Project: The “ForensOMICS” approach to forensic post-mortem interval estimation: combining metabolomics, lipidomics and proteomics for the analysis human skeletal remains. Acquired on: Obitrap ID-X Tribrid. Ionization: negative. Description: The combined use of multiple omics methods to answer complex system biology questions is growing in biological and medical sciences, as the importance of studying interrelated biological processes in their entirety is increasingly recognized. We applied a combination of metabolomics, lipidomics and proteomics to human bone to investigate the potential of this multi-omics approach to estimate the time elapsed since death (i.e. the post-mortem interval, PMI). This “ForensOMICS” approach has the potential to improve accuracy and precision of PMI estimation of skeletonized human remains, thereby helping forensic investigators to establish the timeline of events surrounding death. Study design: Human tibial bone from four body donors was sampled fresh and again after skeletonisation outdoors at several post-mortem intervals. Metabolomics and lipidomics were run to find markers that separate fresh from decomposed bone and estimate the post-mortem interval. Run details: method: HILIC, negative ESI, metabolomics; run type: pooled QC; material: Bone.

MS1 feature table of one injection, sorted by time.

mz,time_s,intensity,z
510.879,332,6.1e4,-
817.603,333,1.3e5,1
374.905,333,5.5e4,-
639.529,333,5.4e4,1
807.574,333,5.0e4,-
975.672,333,4.7e4,-
531.440,334,1.3e5,1
467.445,334,6.9e4,1
1001.688,334,6.1e4,1
1095.681,335,5.8e4,1
815.601,336,1.3e5,1
1077.660,336,5.8e4,1
678.500,336,5.8e4,-
523.362,337,1.8e5,1
526.446,337,1.7e5,1
442.892,337,6.3e4,-
599.465,337,5.1e4,1
693.529,338,1.7e5,1
516.417,338,8.4e4,1
543.436,338,7.1e4,1
558.427,338,5.7e4,1
668.472,338,5.5e4,-
568.456,339,8.1e4,1
567.508,339,4.7e4,-
582.878,339,5.7e4,-
677.497,340,1.1e5,-
660.458,340,9.2e4,1
706.532,340,4.4e4,-
779.564,340,5.6e4,-
686.474,341,2.0e5,1
517.298,341,8.0e4,-
588.482,342,1.3e5,1
780.565,342,5.7e4,-
578.453,342,7.8e4,1
721.547,343,1.9e5,1
705.528,343,8.3e4,-
667.468,343,5.6e4,-
800.542,343,4.8e4,1
694.487,343,6.5e4,-
409.309,344,1.2e5,1
552.461,344,1.9e5,1
577.481,344,8.9e4,1
569.451,344,7.4e4,1
542.432,346,9.0e4,-
703.512,346,7.0e4,1
507.440,346,4.8e4,1
559.344,347,2.2e5,1
603.461,347,5.8e4,1
909.575,347,4.4e4,1
796.596,348,5.0e4,1
841.615,348,6.5e4,1
781.575,349,4.4e4,1
651.565,350,1.1e5,1
668.556,350,9.5e4,1
795.594,350,8.8e4,-
835.530,350,7.1e4,1
641.537,350,5.4e4,1
777.585,350,2.1e5,1
881.630,350,4.4e4,-
869.521,351,1.1e5,1
1107.683,351,7.7e4,1
575.469,351,7.2e4,-
805.579,351,6.3e4,1
1019.697,351,5.1e4,-
1091.698,353,5.8e4,1
802.538,353,1.1e5,-
937.509,353,6.2e4,-
1005.495,353,4.4e4,-
815.601,354,2.3e5,1
1081.668,354,1.4e5,1
807.595,354,9.1e4,1
660.430,354,4.8e4,1
885.546,354,1.5e5,1
745.548,354,8.2e4,1
655.513,355,1.3e5,1
668.472,355,4.8e4,-
445.258,356,1.5e5,-
1024.733,356,9.8e4,-
826.558,356,9.7e4,1
455.248,357,1.0e5,-
694.487,357,8.5e4,1
677.497,357,1.1e5,1
667.469,357,5.6e4,-
649.370,357,4.9e4,-
953.684,359,5.0e4,-
674.474,359,4.8e4,-
681.528,360,2.1e5,1
1023.729,360,1.9e5,-
997.711,360,1.4e5,-
726.384,360,9.8e4,-
821.611,360,9.3e4,-
606.322,360,6.3e4,1
1013.703,360,5.6e4,-
1155.683,360,5.6e4,1
879.615,360,4.8e4,1
639.482,360,4.8e4,1
994.682,360,4.6e4,-
747.562,360,4.6e4,-
807.626,360,7.9e4,-
759.564,360,7.8e4,1
720.408,360,4.7e4,-
772.374,361,6.6e4,1
823.532,361,4.5e4,-
859.576,362,8.7e4,1
752.573,362,5.0e4,-
722.591,362,4.4e4,-
781.559,362,2.5e5,1
831.548,362,1.1e5,1
905.564,362,6.2e4,1
808.577,362,5.4e4,1
765.579,363,2.4e5,1
755.543,363,9.5e4,1
830.600,363,5.0e4,-
1129.668,363,4.5e4,1
899.533,363,4.3e4,1
598.503,364,2.0e5,1
1068.664,364,1.9e5,1
751.570,364,9.6e4,-
773.531,364,1.0e5,1
611.465,364,6.8e4,1
747.515,365,1.3e5,1
841.616,365,1.2e5,1
588.474,365,1.0e5,1
615.493,365,6.3e4,-
1007.735,366,1.8e5,1
922.608,366,8.2e4,1
1121.700,366,6.8e4,1
993.680,366,4.9e4,-
671.507,366,1.8e5,1
1095.684,366,1.2e5,-
446.904,366,8.5e4,-
921.663,366,7.4e4,-
809.612,366,5.5e4,1
830.616,366,4.4e4,-
533.455,367,1.6e5,-
688.498,367,4.4e4,-
1019.217,367,1.4e5,1
1065.208,367,1.0e5,1
1105.713,367,5.8e4,1
990.242,367,5.8e4,1
823.624,367,4.5e4,1
468.448,368,1.0e5,-
995.697,368,1.3e5,-
1096.687,368,7.6e4,1
634.466,368,5.6e4,-
996.700,371,9.1e4,-
575.429,371,8.5e4,1
687.495,371,7.5e4,-
714.514,371,5.3e4,-
1011.688,371,4.4e4,1
540.461,372,1.3e5,1
762.570,372,9.3e4,-
1022.717,372,9.1e4,-
947.678,372,8.1e4,1
530.432,372,5.7e4,-
650.367,372,5.2e4,2
705.528,372,4.9e4,-
803.601,373,2.3e5,1
789.585,374,8.8e4,-
421.278,374,4.6e4,-
514.409,374,4.5e4,-
1021.714,375,1.3e5,-
706.597,376,2.0e5,-
844.614,376,1.6e5,1
665.497,376,1.3e5,1
570.471,376,1.0e5,-
696.568,376,8.9e4,-
759.596,376,7.8e4,1
662.474,376,6.1e4,1
781.596,376,5.6e4,-
733.582,376,4.7e4,-
893.564,376,5.4e4,-
735.563,376,5.4e4,1
752.529,377,1.6e5,-
514.891,377,8.0e4,-
847.578,377,6.8e4,1
840.541,377,4.9e4,-
1144.687,377,4.4e4,-
707.600,377,8.1e4,1
762.526,377,6.5e4,1
645.484,377,5.5e4,-
723.587,377,5.0e4,-
769.559,378,2.1e5,1
1153.712,378,4.9e4,1
459.346,378,5.7e4,-
824.596,378,5.2e4,-
855.615,378,4.7e4,1
691.511,379,1.3e5,1
605.476,379,1.0e5,-
861.643,379,4.9e4,1
627.458,379,4.4e4,-
1006.723,379,1.2e5,-
1103.246,379,7.5e4,1
653.497,379,7.4e4,-
482.331,379,6.7e4,-
1101.247,379,6.7e4,1
727.387,379,5.1e4,-
839.621,379,4.6e4,-
923.591,380,1.6e5,1
743.521,380,8.0e4,1
1177.244,380,7.5e4,-
638.464,380,5.0e4,-
716.481,380,4.8e4,-
566.476,380,4.5e4,-
808.634,380,4.4e4,-
974.599,381,1.6e5,1
1178.245,381,9.3e4,1
1042.586,381,7.6e4,1
896.583,381,5.9e4,-
973.695,381,5.8e4,-
837.549,381,5.1e4,1
493.461,382,1.8e5,1
607.455,382,5.5e4,1
693.529,382,1.2e5,1
596.487,382,1.1e5,1
781.580,382,8.6e4,-
941.495,382,6.2e4,-
1087.499,382,6.2e4,1
727.535,382,5.2e4,1
829.616,383,1.5e5,1
750.526,383,1.3e5,1
875.508,383,4.8e4,-
900.524,383,4.5e4,-
533.455,383,2.0e5,1
606.472,383,1.5e5,-
977.688,383,9.7e4,1
439.352,383,5.7e4,-
849.606,384,8.9e4,1
867.513,384,8.5e4,-
766.581,384,7.7e4,-
600.373,384,7.6e4,1
1020.514,384,7.1e4,-
1051.734,384,6.7e4,1
1013.494,384,6.2e4,-
536.197,384,6.1e4,1
831.523,384,6.0e4,-
1119.728,384,5.4e4,1
687.429,384,4.8e4,-
899.509,384,4.5e4,-
1081.481,384,4.5e4,-
953.531,384,4.5e4,-
740.537,385,1.1e5,1
861.542,385,9.4e4,1
832.537,385,7.6e4,-
586.503,385,7.4e4,1
834.614,385,8.1e4,-
787.572,385,6.4e4,1
877.520,386,2.4e5,1
805.521,386,2.4e5,1
873.508,386,1.2e5,-
945.507,386,1.1e5,1
747.826,386,6.1e4,-
868.518,386,5.7e4,-
1176.775,386,1.6e5,-
764.550,386,1.3e5,-
1079.837,387,5.6e4,-
833.612,387,1.2e5,-
1175.769,388,2.3e5,-
1177.778,388,8.7e4,-
589.445,388,7.5e4,1
874.512,388,6.7e4,-
889.493,388,5.0e4,-
661.399,388,4.4e4,-
773.612,389,1.7e5,1
1019.511,389,1.3e5,-
719.543,389,1.0e5,1
858.629,389,2.4e5,1
823.627,389,1.6e5,1
826.557,389,1.6e5,1
863.644,389,8.2e4,-
844.528,389,4.9e4,1
653.497,390,1.2e5,1
664.477,390,7.1e4,1
1004.706,390,6.4e4,-
575.466,390,5.5e4,-
659.511,391,2.3e5,1
783.574,391,2.2e5,1
933.595,391,2.0e5,1
1000.731,391,9.2e4,-
717.528,391,9.0e4,-
760.555,391,8.2e4,1
885.602,392,7.5e4,1
971.695,392,5.3e4,-
726.384,392,1.0e5,-
861.591,392,6.3e4,1
909.552,392,4.6e4,1
519.476,392,4.4e4,-
999.728,393,1.4e5,-
841.565,393,1.4e5,1
984.737,393,1.2e5,1
1003.703,393,1.0e5,-
451.377,393,7.1e4,1
623.534,393,6.3e4,-
718.532,393,5.1e4,-
907.579,393,4.8e4,1
831.632,395,9.5e4,-
724.607,395,8.9e4,-
714.578,395,4.8e4,1
864.652,395,4.6e4,-
1015.717,395,4.4e4,1
623.450,395,2.1e5,1
983.733,395,2.1e5,-
1025.744,395,1.2e5,1
1010.754,395,1.1e5,-
412.121,395,6.8e4,-
747.500,395,5.4e4,1
937.179,395,4.7e4,1
1009.750,397,1.7e5,-
517.298,397,8.5e4,-
775.531,397,5.4e4,-
466.300,397,4.8e4,-
775.948,399,5.8e4,2
781.579,399,1.9e5,1
804.604,399,6.2e4,-
702.541,399,4.5e4,-
756.463,400,4.4e4,-
938.530,400,7.8e4,1
525.292,401,8.3e4,-
526.296,401,5.7e4,-
870.543,401,1.9e5,1
660.529,401,6.3e4,1
967.739,402,1.8e5,-
807.595,402,1.4e5,1
829.616,402,6.2e4,1
772.374,402,6.1e4,1
767.600,402,5.9e4,1
605.476,403,1.7e5,-
714.504,403,1.2e5,-
998.715,403,1.1e5,-
908.628,403,1.1e5,-
833.612,403,1.0e5,1
598.503,403,8.0e4,-
779.564,403,7.2e4,-
832.631,403,6.8e4,-
567.454,403,6.0e4,-
680.580,403,5.4e4,-
891.743,403,4.8e4,1
720.544,403,4.5e4,-
1035.727,403,4.4e4,-
595.539,403,1.1e5,1
581.524,403,6.4e4,-
508.471,403,4.9e4,-
679.561,403,4.4e4,-
593.487,404,1.9e5,1
596.487,404,8.2e4,-
725.603,404,7.1e4,1
708.612,404,2.4e5,1
698.583,404,1.3e5,1
735.566,404,9.8e4,-
705.553,404,9.5e4,1
627.458,404,6.2e4,1
715.508,404,5.4e4,-
586.458,404,4.9e4,-
968.744,405,9.9e4,-
828.573,406,2.4e5,1
600.518,406,1.2e5,1
590.490,406,5.4e4,-
837.641,406,2.2e5,1
761.579,406,1.8e5,1
949.692,406,1.6e5,1
850.645,406,8.5e4,-
847.628,406,7.3e4,-
616.513,407,2.2e5,1
993.755,407,2.1e5,1
369.157,407,1.4e5,-
953.539,407,1.2e5,1
739.549,407,1.2e5,1
584.487,407,1.0e5,1
801.544,407,8.7e4,-
807.537,407,6.9e4,1
607.485,407,4.5e4,1
689.553,407,9.1e4,1
1021.526,407,6.9e4,1
734.531,407,6.9e4,1
959.678,407,6.2e4,-
885.603,407,5.4e4,1
849.642,408,1.4e5,-
812.547,408,8.5e4,1
879.536,408,5.2e4,1
517.460,409,4.7e4,-
937.607,409,1.3e5,1
809.612,409,1.3e5,1
509.455,409,9.8e4,1
563.466,409,7.0e4,1
941.591,410,4.7e4,-
674.501,410,4.5e4,-
619.503,410,1.9e5,1
873.605,410,1.5e5,1
863.656,410,9.6e4,1
534.486,411,4.7e4,-
918.668,411,4.4e4,-
646.471,411,4.3e4,-
623.534,411,7.9e4,-
563.429,411,7.5e4,-
673.479,411,5.3e4,-
867.744,412,9.0e4,1
603.458,412,8.0e4,1
671.446,412,6.9e4,1
607.540,412,4.8e4,-
939.783,412,4.4e4,-
